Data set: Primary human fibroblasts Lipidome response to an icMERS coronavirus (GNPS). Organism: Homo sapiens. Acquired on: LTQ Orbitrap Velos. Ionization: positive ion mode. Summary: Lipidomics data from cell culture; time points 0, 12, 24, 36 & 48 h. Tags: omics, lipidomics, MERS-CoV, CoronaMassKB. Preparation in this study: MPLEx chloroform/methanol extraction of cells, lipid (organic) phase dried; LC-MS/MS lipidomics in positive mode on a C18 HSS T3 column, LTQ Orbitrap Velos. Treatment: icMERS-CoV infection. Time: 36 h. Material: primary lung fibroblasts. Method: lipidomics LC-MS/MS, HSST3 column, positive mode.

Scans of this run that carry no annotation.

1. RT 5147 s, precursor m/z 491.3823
183.127 (63), 264.300 (60), 325.309 (87), 343.381 (76), 404.223 (79), 407.138 (170), 432.387 (130), 433.320 (152), 434.378 (136), 435.420 (102), 447.434 (755), 451.424 (64), 456.472 (55), 457.247 (81), 464.442 (78), 474.408 (999), 475.339 (563), 483.970 (154)

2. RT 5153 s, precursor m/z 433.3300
85.088 (84), 98.994 (81), 127.154 (170), 141.134 (185), 149.084 (65), 208.923 (74), 210.961 (105), 275.144 (437), 289.129 (392), 293.136 (110), 307.307 (80), 318.971 (98), 320.929 (999), 321.980 (97), 322.939 (722), 345.247 (63), 415.374 (437), 416.312 (221)

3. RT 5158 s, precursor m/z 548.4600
295.331 (56), 361.366 (64), 411.416 (60), 418.388 (140), 419.464 (70), 463.444 (113), 471.384 (66), 474.426 (73), 475.511 (746), 488.328 (175), 489.327 (188), 490.378 (125), 505.169 (54), 512.691 (86), 513.476 (92), 530.462 (999), 531.531 (793), 540.369 (79)

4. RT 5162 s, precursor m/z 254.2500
114.122 (185), 137.114 (220), 152.133 (75), 164.210 (47), 169.220 (111), 178.132 (240), 181.215 (47), 193.178 (126), 195.211 (804), 196.170 (138), 197.157 (79), 198.132 (63), 208.253 (186), 212.133 (227), 213.035 (83), 219.186 (96), 236.186 (999), 237.172 (421)

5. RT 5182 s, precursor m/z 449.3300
99.126 (108), 141.110 (398), 142.096 (366), 289.292 (339), 290.166 (512), 291.178 (824), 307.335 (115), 308.300 (241), 309.238 (164), 375.390 (66), 389.252 (275), 391.302 (114), 405.466 (94), 413.488 (121), 430.808 (110), 431.471 (999), 432.440 (207), 433.187 (228)

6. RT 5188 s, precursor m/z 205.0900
99.072 (82), 107.124 (51), 111.132 (335), 115.123 (79), 121.097 (204), 137.135 (137), 145.147 (83), 148.019 (97), 149.078 (999), 151.120 (132), 172.191 (118), 174.834 (64), 177.229 (259), 187.202 (788), 188.112 (501), 189.227 (124)

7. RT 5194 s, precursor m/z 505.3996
280.920 (96), 283.115 (137), 343.145 (62), 347.021 (53), 355.194 (61), 399.436 (71), 406.327 (64), 407.424 (58), 417.142 (218), 431.368 (63), 445.448 (302), 447.384 (186), 461.418 (56), 469.407 (88), 487.501 (999), 488.371 (368), 489.178 (59), 496.894 (184)

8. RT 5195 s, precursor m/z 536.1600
149.044 (430), 167.055 (125), 221.083 (91), 223.063 (99), 239.094 (69), 281.050 (544), 297.081 (25), 299.061 (999), 320.918 (47), 326.965 (31), 341.017 (74), 344.975 (131), 359.027 (148), 415.035 (511), 417.856 (118), 451.861 (36), 476.868 (242), 503.105 (83)

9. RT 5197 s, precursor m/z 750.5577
184.046 (90), 364.266 (353), 387.067 (212), 390.328 (258), 521.611 (107), 626.728 (203), 662.795 (107), 665.676 (140), 690.080 (146), 690.795 (363), 691.676 (78), 706.071 (100), 714.699 (117), 715.709 (194), 722.234 (83), 732.704 (999), 733.630 (355), 741.911 (123)

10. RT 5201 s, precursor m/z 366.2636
181.071 (44), 182.966 (46), 222.161 (44), 226.242 (142), 239.237 (126), 279.139 (68), 293.232 (73), 303.275 (39), 306.208 (278), 307.173 (139), 308.281 (153), 321.358 (80), 324.234 (166), 330.270 (140), 331.232 (55), 338.113 (45), 348.258 (999), 349.295 (573)

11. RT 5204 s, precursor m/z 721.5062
103.920 (43), 184.073 (999), 185.075 (82), 284.851 (53), 427.217 (48), 438.102 (43), 467.337 (57), 469.194 (63), 480.913 (48), 549.917 (51), 584.853 (51), 601.410 (43), 645.356 (57), 686.682 (52)

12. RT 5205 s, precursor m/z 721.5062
184.096 (155), 385.253 (89), 477.465 (104), 505.426 (88), 561.455 (194), 595.543 (128), 605.418 (90), 636.578 (162), 647.597 (164), 661.035 (136), 661.654 (213), 663.785 (158), 678.204 (151), 685.840 (99), 686.764 (140), 702.823 (288), 703.760 (999), 704.787 (433)

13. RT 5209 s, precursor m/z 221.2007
111.149 (130), 117.852 (135), 123.160 (92), 125.053 (102), 127.105 (76), 149.001 (95), 161.070 (447), 163.192 (77), 164.209 (72), 165.116 (128), 175.166 (177), 177.145 (162), 179.215 (250), 180.153 (81), 192.171 (36), 193.107 (394), 203.150 (999), 204.184 (97)

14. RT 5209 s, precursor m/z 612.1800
149.044 (150), 221.084 (234), 222.084 (64), 223.080 (93), 239.094 (134), 281.051 (78), 283.047 (65), 285.009 (115), 287.006 (82), 299.061 (138), 300.062 (64), 301.058 (119), 355.069 (621), 356.069 (339), 357.066 (999), 402.982 (85), 417.033 (132), 420.991 (58)

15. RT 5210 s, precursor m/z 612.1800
221.092 (26), 267.010 (31), 281.099 (46), 283.075 (40), 355.101 (622), 356.085 (368), 357.083 (999), 371.190 (37), 372.182 (22), 373.097 (64), 417.104 (29), 527.200 (37), 552.477 (24), 554.488 (24), 579.186 (79), 593.698 (48), 594.524 (87), 595.456 (130)

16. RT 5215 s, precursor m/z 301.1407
113.099 (170), 139.165 (132), 171.158 (118), 179.179 (139), 189.197 (133), 196.171 (155), 198.964 (143), 201.215 (102), 211.248 (94), 217.254 (149), 221.242 (130), 255.236 (302), 259.320 (100), 273.322 (189), 282.110 (102), 283.288 (999), 284.275 (593), 292.349 (236)

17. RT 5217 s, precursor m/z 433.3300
99.121 (57), 141.103 (215), 149.006 (82), 208.902 (52), 210.999 (117), 275.108 (382), 289.104 (477), 293.123 (93), 307.195 (117), 318.995 (112), 320.921 (999), 321.929 (81), 322.913 (697), 323.937 (56), 373.360 (48), 375.353 (69), 415.385 (254), 416.372 (186)

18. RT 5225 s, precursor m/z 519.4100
255.174 (43), 281.280 (148), 295.257 (38), 332.267 (45), 341.363 (38), 375.354 (42), 437.258 (58), 439.407 (41), 445.532 (95), 457.376 (82), 459.407 (129), 461.466 (182), 473.722 (44), 477.299 (71), 483.476 (99), 501.508 (999), 502.540 (175), 503.257 (185)

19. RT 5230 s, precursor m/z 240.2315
100.104 (323), 137.091 (14), 138.120 (14), 141.172 (74), 143.146 (11), 152.171 (22), 155.089 (22), 164.162 (215), 169.179 (14), 180.103 (129), 181.131 (999), 182.018 (34), 194.234 (13), 198.119 (52), 204.203 (16), 206.088 (17), 222.147 (158), 223.205 (127)

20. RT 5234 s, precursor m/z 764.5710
184.060 (130), 435.314 (117), 509.397 (86), 552.605 (95), 579.738 (222), 592.719 (93), 603.671 (102), 616.206 (85), 623.782 (203), 676.721 (156), 679.533 (194), 692.804 (136), 704.617 (117), 705.453 (107), 729.152 (107), 739.517 (127), 746.715 (999), 747.722 (807)

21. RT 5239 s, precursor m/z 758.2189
149.044 (282), 167.055 (87), 184.073 (999), 221.083 (163), 223.062 (21), 225.042 (133), 239.094 (109), 281.050 (273), 285.008 (64), 299.061 (515), 326.965 (24), 341.017 (200), 344.975 (109), 355.068 (202), 359.027 (345), 415.035 (219), 429.088 (74), 474.999 (34)

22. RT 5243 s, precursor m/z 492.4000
237.134 (61), 343.202 (190), 392.899 (139), 405.246 (80), 407.442 (97), 418.310 (92), 419.301 (74), 432.508 (129), 433.425 (171), 434.411 (59), 435.319 (57), 446.464 (144), 447.349 (429), 448.455 (90), 457.306 (122), 474.405 (999), 475.483 (636), 476.474 (63)

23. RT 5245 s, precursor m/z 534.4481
385.335 (187), 386.157 (104), 403.387 (145), 436.517 (92), 444.831 (133), 446.499 (88), 463.702 (96), 473.925 (138), 474.787 (334), 475.672 (137), 476.481 (234), 477.341 (99), 490.318 (110), 499.346 (140), 515.889 (129), 516.517 (999), 517.443 (629), 525.657 (200)

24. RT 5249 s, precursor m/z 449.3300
99.137 (255), 141.154 (333), 142.163 (428), 289.343 (451), 290.205 (601), 291.248 (807), 307.384 (96), 308.272 (273), 309.279 (222), 319.289 (82), 369.393 (64), 389.364 (254), 390.445 (162), 405.474 (64), 413.472 (71), 431.525 (999), 432.293 (227), 433.244 (246)

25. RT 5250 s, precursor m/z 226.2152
99.121 (33), 114.070 (18), 123.132 (36), 127.134 (27), 140.122 (22), 141.123 (219), 150.142 (187), 152.150 (17), 154.179 (31), 155.143 (30), 166.082 (999), 167.127 (841), 168.068 (41), 169.218 (42), 180.187 (35), 184.164 (46), 208.086 (225), 209.202 (171)

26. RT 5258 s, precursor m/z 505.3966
123.072 (55), 221.083 (55), 235.148 (55), 281.050 (102), 283.044 (117), 361.252 (55), 417.218 (80), 423.151 (52), 431.395 (77), 445.496 (251), 447.424 (147), 459.473 (47), 469.548 (74), 486.843 (57), 487.522 (999), 488.331 (125), 489.258 (49), 497.017 (198)

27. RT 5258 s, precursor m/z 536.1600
149.044 (400), 167.055 (135), 221.084 (90), 223.063 (99), 239.094 (72), 281.050 (580), 297.082 (24), 299.061 (999), 320.919 (40), 326.964 (29), 341.017 (68), 344.975 (128), 359.027 (146), 415.035 (516), 417.856 (109), 451.862 (28), 476.869 (231), 503.106 (84)

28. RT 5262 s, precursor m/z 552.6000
296.315 (371), 297.328 (84), 313.215 (135), 492.420 (69), 496.441 (203), 534.685 (999), 535.609 (629)

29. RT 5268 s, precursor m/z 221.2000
109.132 (101), 133.148 (96), 136.057 (81), 139.095 (101), 147.151 (53), 149.096 (48), 150.180 (55), 161.112 (510), 161.987 (129), 163.204 (88), 164.124 (53), 165.109 (204), 175.145 (229), 177.096 (319), 179.141 (469), 193.189 (273), 203.087 (999), 204.073 (51)

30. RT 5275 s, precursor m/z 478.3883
95.085 (25), 102.128 (23), 106.891 (24), 111.115 (20), 121.101 (26), 123.117 (21), 140.856 (20), 167.994 (32), 263.901 (81), 281.912 (55), 293.849 (22), 304.903 (130), 322.913 (336), 359.840 (30), 360.838 (373), 418.855 (109), 419.851 (999), 473.783 (22)

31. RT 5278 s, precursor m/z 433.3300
85.075 (99), 141.134 (274), 209.008 (74), 210.970 (117), 275.160 (513), 289.142 (374), 293.322 (208), 307.290 (128), 319.014 (135), 321.002 (999), 322.044 (54), 322.977 (742), 323.926 (54), 345.261 (110), 373.276 (89), 375.290 (81), 415.400 (357), 416.381 (246)

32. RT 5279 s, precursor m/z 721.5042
123.042 (57), 184.072 (999), 185.075 (98), 308.830 (53), 365.384 (61), 689.344 (59)

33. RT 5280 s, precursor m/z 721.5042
184.122 (246), 397.315 (108), 431.505 (115), 517.510 (128), 534.412 (110), 595.382 (293), 636.356 (138), 660.871 (227), 661.597 (590), 662.870 (208), 663.631 (322), 675.581 (133), 685.581 (304), 686.824 (228), 702.836 (432), 703.784 (999), 704.804 (502), 712.528 (113)

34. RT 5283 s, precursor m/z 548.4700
95.932 (448), 120.995 (510), 133.086 (999), 135.902 (410), 180.972 (461), 253.769 (393), 260.194 (423), 261.163 (490), 264.901 (363), 326.209 (430), 347.030 (438), 401.390 (433), 401.422 (450)

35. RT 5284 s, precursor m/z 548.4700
306.183 (82), 380.422 (74), 419.367 (107), 460.403 (90), 461.362 (124), 463.290 (126), 471.363 (122), 474.234 (68), 475.493 (876), 476.347 (82), 488.465 (160), 489.382 (149), 490.324 (155), 491.402 (70), 502.440 (139), 512.460 (101), 530.509 (999), 531.435 (991)

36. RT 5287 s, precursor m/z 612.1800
149.044 (136), 221.083 (190), 222.084 (57), 223.080 (82), 239.094 (125), 281.050 (70), 283.048 (68), 285.008 (104), 287.005 (66), 299.061 (121), 301.058 (113), 355.068 (599), 356.069 (396), 357.066 (999), 402.981 (76), 417.033 (126), 420.992 (61), 491.054 (58)

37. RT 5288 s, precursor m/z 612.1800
221.031 (40), 222.073 (23), 223.069 (23), 281.145 (42), 283.136 (54), 355.092 (551), 356.059 (406), 357.074 (999), 358.017 (22), 371.202 (36), 373.190 (78), 417.078 (19), 552.354 (22), 554.575 (19), 579.154 (114), 593.442 (32), 594.461 (91), 595.358 (139)

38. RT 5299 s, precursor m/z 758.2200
149.044 (209), 167.055 (77), 184.073 (999), 185.075 (12), 221.083 (138), 225.042 (105), 239.094 (107), 281.050 (269), 285.008 (39), 299.060 (450), 341.017 (134), 344.974 (40), 355.068 (235), 359.027 (309), 415.035 (283), 429.087 (138), 475.002 (26), 503.105 (69)

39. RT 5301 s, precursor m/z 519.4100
197.128 (62), 221.106 (67), 253.288 (136), 281.100 (130), 313.320 (88), 333.275 (102), 369.167 (87), 445.314 (80), 458.552 (94), 459.454 (284), 461.389 (179), 473.400 (87), 477.292 (76), 483.496 (117), 501.410 (999), 502.356 (317), 503.240 (187), 511.007 (87)

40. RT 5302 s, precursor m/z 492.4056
343.163 (79), 349.358 (93), 368.455 (68), 388.295 (82), 391.292 (104), 405.313 (87), 407.325 (87), 432.491 (160), 433.479 (265), 434.327 (224), 447.485 (379), 450.283 (92), 456.409 (96), 457.394 (185), 460.300 (69), 474.379 (999), 475.307 (595), 483.505 (92)

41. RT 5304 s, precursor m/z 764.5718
404.406 (87), 508.363 (90), 576.566 (116), 578.549 (162), 579.783 (287), 623.719 (250), 624.660 (85), 679.304 (153), 704.685 (229), 705.627 (201), 707.563 (163), 709.043 (110), 721.589 (96), 723.052 (84), 728.746 (159), 729.988 (88), 746.757 (999), 747.675 (470)

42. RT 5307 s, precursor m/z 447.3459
85.087 (157), 99.138 (129), 141.104 (645), 149.069 (44), 167.092 (14), 287.213 (13), 289.154 (999), 289.929 (17), 307.217 (301), 307.984 (11), 429.445 (31), 430.510 (15), 431.200 (67)

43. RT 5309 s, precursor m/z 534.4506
266.247 (106), 385.259 (285), 416.321 (94), 446.478 (103), 447.464 (106), 449.033 (181), 460.529 (155), 474.501 (431), 475.469 (217), 476.306 (153), 492.705 (90), 493.840 (87), 498.455 (192), 504.307 (86), 515.831 (96), 516.507 (999), 517.432 (612), 525.845 (212)

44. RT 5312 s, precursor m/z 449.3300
99.121 (156), 141.122 (290), 142.153 (332), 143.165 (89), 289.177 (159), 290.203 (502), 291.251 (584), 307.288 (77), 308.240 (270), 309.281 (225), 361.406 (75), 389.426 (266), 391.406 (94), 392.250 (84), 403.441 (81), 431.411 (999), 432.472 (176), 433.213 (306)

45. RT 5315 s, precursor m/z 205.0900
95.111 (101), 100.014 (99), 121.129 (103), 123.146 (81), 135.069 (94), 135.922 (81), 139.151 (117), 145.083 (191), 146.162 (182), 147.079 (352), 149.116 (999), 156.065 (48), 159.135 (60), 164.005 (178), 177.157 (86), 182.941 (47), 187.109 (651), 187.997 (399)

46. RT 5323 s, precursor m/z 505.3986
281.180 (94), 283.139 (176), 319.275 (59), 401.357 (47), 411.360 (40), 420.146 (48), 429.397 (61), 431.252 (119), 443.762 (56), 445.257 (255), 446.462 (46), 447.452 (149), 462.417 (61), 470.460 (49), 487.556 (999), 488.495 (157), 489.384 (48), 496.974 (64)

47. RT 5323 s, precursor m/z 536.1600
149.044 (422), 167.055 (135), 221.084 (97), 223.063 (92), 239.094 (66), 281.050 (559), 299.061 (999), 320.919 (47), 326.965 (28), 341.017 (76), 344.975 (142), 358.844 (30), 359.028 (166), 415.035 (530), 417.856 (120), 451.860 (35), 476.869 (240), 503.106 (89)

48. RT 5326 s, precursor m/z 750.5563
387.018 (175), 390.292 (213), 562.672 (88), 626.699 (228), 633.134 (87), 663.832 (89), 665.441 (144), 687.819 (94), 690.074 (106), 690.681 (215), 691.637 (129), 692.630 (143), 693.631 (97), 707.737 (116), 714.724 (83), 715.681 (109), 732.712 (999), 733.791 (203)

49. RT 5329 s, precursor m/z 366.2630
151.135 (77), 221.164 (72), 222.126 (49), 264.242 (64), 279.278 (90), 281.752 (82), 291.159 (49), 304.248 (164), 305.679 (60), 307.142 (45), 308.283 (181), 309.252 (97), 321.385 (87), 322.303 (49), 323.982 (89), 331.349 (62), 348.386 (999), 349.348 (579)

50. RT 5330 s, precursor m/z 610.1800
149.044 (163), 167.055 (50), 221.083 (243), 239.094 (163), 266.998 (30), 281.050 (114), 285.008 (277), 296.330 (57), 297.333 (57), 299.061 (211), 344.975 (51), 352.392 (39), 353.395 (67), 355.068 (999), 400.983 (98), 415.035 (104), 418.994 (76), 591.661 (79)

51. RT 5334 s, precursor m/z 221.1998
93.105 (15), 119.091 (16), 120.880 (67), 137.136 (60), 139.095 (21), 149.149 (59), 161.163 (167), 162.980 (71), 165.215 (194), 175.226 (107), 175.899 (24), 179.199 (173), 180.032 (40), 181.026 (22), 193.209 (50), 203.204 (999), 204.068 (125), 206.212 (22)

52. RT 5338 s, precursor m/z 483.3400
227.183 (159), 255.177 (95), 284.239 (114), 329.321 (158), 337.344 (119), 398.146 (94), 407.410 (92), 408.310 (91), 409.445 (198), 423.397 (569), 424.454 (114), 425.374 (310), 437.438 (153), 441.438 (89), 447.318 (105), 465.428 (999), 466.394 (899), 475.010 (326)

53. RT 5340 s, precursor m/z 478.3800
110.014 (27), 111.042 (31), 263.901 (44), 304.902 (130), 322.913 (291), 326.145 (30), 360.837 (246), 405.082 (32), 418.853 (70), 419.851 (999)

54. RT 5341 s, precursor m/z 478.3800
329.324 (44), 350.412 (85), 360.871 (76), 390.407 (44), 393.235 (64), 405.407 (46), 416.477 (43), 417.376 (56), 418.346 (120), 419.299 (128), 420.282 (110), 421.348 (111), 433.443 (134), 437.341 (44), 442.411 (67), 443.347 (136), 460.348 (999), 461.375 (486)

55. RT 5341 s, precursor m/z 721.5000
91.126 (48), 103.950 (49), 106.890 (58), 114.879 (57), 184.072 (999), 185.075 (68), 289.992 (63), 311.854 (47), 322.893 (49), 370.293 (52), 429.266 (51), 433.743 (54), 489.665 (51), 496.731 (50), 533.674 (50), 590.318 (42), 595.335 (81), 668.890 (55)

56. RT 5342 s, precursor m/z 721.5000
184.119 (169), 387.254 (98), 595.709 (182), 605.558 (103), 633.667 (112), 636.559 (189), 643.974 (105), 647.391 (112), 661.458 (569), 662.332 (140), 663.582 (343), 677.899 (151), 685.734 (171), 686.675 (105), 702.749 (357), 703.724 (999), 704.816 (399), 705.813 (97)

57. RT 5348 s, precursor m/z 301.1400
139.128 (70), 143.899 (51), 159.161 (105), 171.077 (74), 197.177 (57), 199.192 (58), 228.149 (55), 241.297 (213), 243.239 (303), 244.976 (187), 255.318 (204), 257.162 (56), 259.198 (392), 265.265 (295), 266.267 (129), 268.216 (77), 277.802 (59), 283.291 (999)

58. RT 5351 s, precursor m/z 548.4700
399.202 (95), 419.397 (74), 460.556 (83), 463.169 (134), 464.044 (55), 471.416 (71), 475.451 (999), 485.408 (62), 488.476 (206), 489.397 (51), 490.555 (111), 502.670 (60), 503.940 (67), 512.397 (75), 513.469 (136), 518.490 (72), 530.519 (818), 531.459 (759)

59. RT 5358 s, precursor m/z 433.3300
99.040 (79), 127.157 (174), 141.123 (291), 149.062 (72), 208.995 (96), 211.016 (152), 275.147 (366), 289.103 (444), 293.094 (138), 307.264 (81), 318.874 (174), 320.966 (999), 321.953 (80), 322.962 (702), 345.067 (57), 373.278 (58), 415.372 (328), 416.333 (273)

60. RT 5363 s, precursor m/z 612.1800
149.044 (263), 221.083 (306), 223.080 (129), 239.094 (204), 281.050 (109), 283.047 (83), 285.009 (293), 286.009 (136), 287.005 (254), 299.061 (217), 300.061 (83), 301.058 (160), 355.069 (592), 356.069 (361), 357.066 (999), 402.981 (143), 417.034 (109), 420.992 (107)
